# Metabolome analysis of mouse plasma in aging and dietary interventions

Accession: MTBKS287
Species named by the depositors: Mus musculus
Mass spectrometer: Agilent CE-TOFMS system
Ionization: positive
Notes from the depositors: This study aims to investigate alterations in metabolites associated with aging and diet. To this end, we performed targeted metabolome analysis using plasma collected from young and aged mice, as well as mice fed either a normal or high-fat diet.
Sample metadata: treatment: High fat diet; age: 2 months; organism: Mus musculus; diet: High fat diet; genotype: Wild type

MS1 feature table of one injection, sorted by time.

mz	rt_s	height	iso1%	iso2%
66.596	1549	5.2e3	-	-
64.020	1550	3.9e3	-	-
65.912	1552	1.0e4	-	-
66.691	1552	4.2e3	-	-
68.022	1553	4.4e3	-	-
135.002	1554	6.3e3	-	-
84.959	1554	3.0e3	-	-
297.239	1555	2.6e3	-	-
385.299	1555	2.5e3	-	-
66.230	1556	8.1e3	-	-
67.200	1556	3.0e3	-	-
65.832	1557	1.2e4	-	-
66.253	1558	7.7e3	-	-
107.073	1558	3.8e3	-	-
51.106	1558	2.6e3	-	-
64.017	1559	4.2e3	-	-
117.010	1559	2.5e3	-	-
107.069	1560	3.8e3	-	-
267.228	1562	2.7e3	-	-
65.977	1563	9.3e3	-	-
66.615	1563	4.5e3	-	-
165.059	1563	3.6e3	-	-
66.879	1563	3.5e3	-	-
116.996	1564	5.0e3	-	-
66.874	1564	3.6e3	-	-
135.002	1565	5.7e3	-	-
66.502	1566	5.0e3	-	-
457.352	1566	3.0e3	-	-
66.324	1566	6.6e3	-	-
68.998	1566	5.4e3	-	-
377.323	1566	3.0e3	-	-
297.246	1566	2.6e3	-	-
66.710	1567	4.0e3	-	-
68.072	1567	2.6e3	-	-
66.681	1568	4.4e3	-	-
67.361	1568	2.5e3	-	-
107.069	1569	3.8e3	-	-
66.644	1570	4.4e3	-	-
69.000	1572	4.8e3	-	-
68.022	1572	4.1e3	-	-
66.474	1574	5.2e3	-	-
151.089	1575	4.4e3	-	-
67.026	1576	3.2e3	-	-
83.149	1577	3.0e3	-	-
67.228	1578	3.0e3	-	-
425.220	1578	6.7e3	-	-
65.963	1579	9.3e3	-	-
66.254	1579	7.4e3	-	-
66.804	1579	3.6e3	-	-
297.239	1580	3.3e3	-	-
135.002	1588	6.1e3	-	-
68.017	1588	4.3e3	-	-
151.089	1588	3.9e3	-	-
165.063	1588	3.8e3	-	-
116.996	1588	5.1e3	-	-
66.644	1589	4.2e3	-	-
377.330	1589	3.5e3	29	-
67.214	1590	3.0e3	-	-
66.926	1590	3.2e3	-	-
66.394	1591	5.9e3	-	-
64.980	1593	2.6e3	-	-
165.059	1594	4.1e3	-	-
67.361	1594	2.5e3	-	-
134.997	1594	5.2e3	-	-
66.568	1594	5.0e3	-	-
66.888	1596	3.5e3	-	-
425.220	1596	6.3e3	-	-
66.253	1598	7.6e3	-	-
65.958	1600	1.0e4	-	-
107.073	1600	3.6e3	-	-
165.063	1601	3.4e3	-	-
385.291	1601	2.8e3	-	-
134.996	1602	5.5e3	-	-
116.996	1602	5.1e3	-	-
67.026	1602	3.4e3	-	-
84.962	1602	2.9e3	-	-
67.380	1602	2.7e3	-	-
297.239	1604	2.7e3	-	-
425.213	1604	6.8e3	-	-
165.059	1604	3.6e3	-	-
66.029	1606	8.7e3	-	-
151.089	1606	4.1e3	-	-
68.017	1606	3.8e3	-	-
66.987	1606	3.2e3	-	-
51.106	1606	2.7e3	-	-
66.644	1607	4.2e3	-	-
67.309	1608	2.6e3	-	-
67.266	1610	2.7e3	-	-
68.023	1611	4.3e3	-	-
297.239	1612	3.1e3	-	-
135.002	1613	5.7e3	-	-
165.059	1613	4.0e3	-	-
66.024	1614	8.9e3	-	-
425.220	1614	6.8e3	-	-
66.230	1614	8.1e3	-	-
97.171	1614	7.9e3	-	-
66.738	1616	4.2e3	-	-
179.027	1618	2.6e3	-	-
66.356	1620	6.5e3	-	-
66.794	1620	3.9e3	-	-
67.219	1621	2.9e3	-	-
67.299	1621	2.6e3	-	-
107.069	1622	4.2e3	-	-
297.245	1623	2.5e3	-	-
165.059	1624	3.7e3	-	-
66.376	1624	6.2e3	-	-
66.898	1624	3.4e3	-	-
66.936	1626	3.3e3	-	-
84.077	1626	2.6e3	-	-
197.224	1626	2.5e3	-	-
107.073	1626	3.5e3	-	-
297.239	1626	3.0e3	-	-
66.207	1627	9.5e3	-	-
117.010	1627	2.8e3	-	-
66.230	1628	8.2e3	-	-
67.021	1628	3.1e3	-	-
64.017	1631	4.3e3	-	-
116.986	1632	7.3e3	-	-
135.002	1632	5.9e3	-	-
67.026	1632	3.2e3	-	-
297.246	1632	2.6e3	-	-
68.020	1633	4.2e3	-	-
457.353	1634	3.1e3	-	-
165.063	1634	3.5e3	-	-
87.081	1635	2.8e3	-	-
67.021	1636	3.1e3	-	-
151.089	1638	4.4e3	-	-
425.213	1639	6.7e3	-	-
267.229	1639	2.5e3	-	-
107.069	1640	3.6e3	-	-
66.921	1640	3.4e3	-	-
66.573	1641	4.8e3	-	-
68.014	1641	3.8e3	-	-
135.023	1642	2.5e3	-	-
67.261	1644	2.7e3	-	-
66.465	1645	5.8e3	-	-
385.299	1646	2.5e3	-	-
116.996	1647	5.9e3	-	-
135.002	1647	5.4e3	-	-
134.997	1650	5.2e3	-	-
385.291	1650	2.6e3	-	-
65.986	1650	9.1e3	-	-
66.211	1650	9.0e3	-	-
68.019	1650	4.1e3	-	-
107.073	1650	4.0e3	-	-
67.313	1650	2.6e3	-	-
165.059	1652	3.7e3	-	-
116.986	1653	4.8e3	-	-
107.069	1653	3.8e3	-	-
165.063	1653	3.7e3	-	-
117.010	1653	2.9e3	-	-
66.851	1654	3.6e3	-	-
65.944	1654	9.9e3	-	-
66.352	1655	6.0e3	-	-
66.399	1655	5.9e3	-	-
97.171	1656	5.6e3	-	-
66.662	1656	4.3e3	-	-
83.149	1656	3.3e3	-	-
151.089	1660	4.2e3	-	-
66.024	1663	8.8e3	-	-
66.390	1664	5.8e3	-	-
97.216	1664	2.6e3	-	-
67.332	1664	2.6e3	-	-
377.322	1664	3.2e3	-	-
66.474	1666	5.5e3	-	-
68.019	1666	4.1e3	-	-
153.007	1667	8.0e3	-	-
162.991	1667	6.0e3	-	-
74.136	1667	2.6e3	-	-
87.079	1667	2.5e3	-	-
135.002	1668	8.1e3	-	-
219.055	1668	7.0e3	-	-
84.962	1668	3.4e3	-	-
134.997	1668	5.5e3	-	-
66.196	1669	1.0e4	-	-
125.039	1672	3.4e3	-	-
66.582	1672	4.8e3	-	-
425.220	1674	6.5e3	-	-
51.105	1674	2.6e3	-	-
66.230	1675	9.0e3	-	-
425.213	1676	6.4e3	-	-
134.997	1676	5.5e3	-	-
165.063	1677	3.8e3	-	-
68.020	1678	3.7e3	-	-
65.921	1679	9.6e3	-	-
67.181	1679	3.5e3	-	-
67.172	1682	3.5e3	-	-
151.089	1682	3.9e3	-	-
93.052	1682	2.6e3	-	-
66.955	1683	3.3e3	-	-
66.983	1683	3.2e3	-	-
297.239	1684	2.7e3	24	-
68.016	1684	3.6e3	-	-
66.921	1685	3.4e3	-	-
67.309	1685	2.7e3	-	-
425.212	1686	6.3e3	-	-
66.870	1686	3.6e3	-	-
66.644	1688	4.3e3	-	-
64.979	1688	2.5e3	-	-
65.921	1689	1.0e4	-	-
